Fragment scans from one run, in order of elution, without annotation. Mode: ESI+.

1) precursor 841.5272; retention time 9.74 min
strong (>30%): 841.526
weak (<5%): 142.941 319.225 559.260 721.589 722.569 839.506 839.721

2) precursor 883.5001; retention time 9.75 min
strong (>30%): 815.509 816.513
medium (5-30%): 817.518 881.722
weak (<5%): 111.050 291.199 305.208 319.222 696.595 813.504 815.259 816.265 816.313 818.457 818.519 881.504 881.586 883.492

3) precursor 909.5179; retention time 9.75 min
strong (>30%): 841.528 842.534
medium (5-30%): 843.534 844.539 907.726 909.517
weak (<5%): 291.180 319.226 625.438 625.482 639.494 839.540 842.293 842.378 843.283 843.348 843.430 843.678 844.444 845.519 905.758 907.606

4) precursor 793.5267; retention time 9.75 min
strong (>30%): 695.565 713.570 714.572
medium (5-30%): 363.308 637.548 673.578 695.503 696.518 696.571 715.578
weak (<5%): 253.196 271.212 381.322 619.549 638.561 663.501 674.610 677.551 697.564 713.390 714.377 715.511

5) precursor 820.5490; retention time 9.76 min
strong (>30%): 739.588 740.594 816.508 817.515 818.518
medium (5-30%): 699.590 721.573 722.576 741.590 817.340
weak (<5%): 142.938 144.931 274.252 663.577 664.570 700.572 703.583 739.417 740.471 815.528 818.265 818.392

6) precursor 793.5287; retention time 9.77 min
strong (>30%): 713.572 714.576
medium (5-30%): 637.546 673.571 695.526 695.568 696.571 715.553
weak (<5%): 109.105 161.130 185.131 253.196 381.318 619.553 638.552 663.581 674.566 677.548 697.564 713.328 713.386 716.582

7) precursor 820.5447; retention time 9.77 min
strong (>30%): 739.585 740.594 816.518 817.516 818.520
medium (5-30%): 142.941 721.576 722.583 741.589 815.519
weak (<5%): 144.943 663.578 699.571 703.543 704.567 721.451 739.434 740.438 817.309 817.351 817.621 818.363

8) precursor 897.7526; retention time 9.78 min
strong (>30%): 841.527 895.740 897.753
medium (5-30%): 319.220 321.236 349.221 613.487 615.509 639.480 643.499 815.481 815.528 816.531 827.512 829.479 841.352 842.525 842.587 843.545 893.716 894.642 894.740

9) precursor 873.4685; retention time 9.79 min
strong (>30%): 815.509 816.523 871.729
medium (5-30%): 165.163 237.219 321.242 565.425 802.500 804.650 808.642 817.298 817.520 869.658 869.722 870.521 870.731 871.490 871.561 871.625 873.474
weak (<5%): 613.492 807.448

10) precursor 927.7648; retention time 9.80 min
strong (>30%): 925.744 927.758
medium (5-30%): 267.097 333.132 349.235 350.211 350.247 351.258 355.078 371.103 643.487 645.490 669.504 670.518 671.531 815.478 815.519 816.514 841.544 924.730 924.775 925.591

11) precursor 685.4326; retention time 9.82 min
strong (>30%): 685.431

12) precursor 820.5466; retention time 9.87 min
strong (>30%): 739.583 740.581 816.507 817.514 818.516
medium (5-30%): 542.226 685.425 686.438 699.584 721.536 721.577 722.580 741.592 816.372 817.319 817.375 817.415 818.647
weak (<5%): 142.935 251.178 700.590 815.502

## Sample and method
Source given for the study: animalia
Instrument: maXis
Preparation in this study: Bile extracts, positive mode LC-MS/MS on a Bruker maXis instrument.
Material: bile
Method: positive mode LC-MS/MS, maXis
Data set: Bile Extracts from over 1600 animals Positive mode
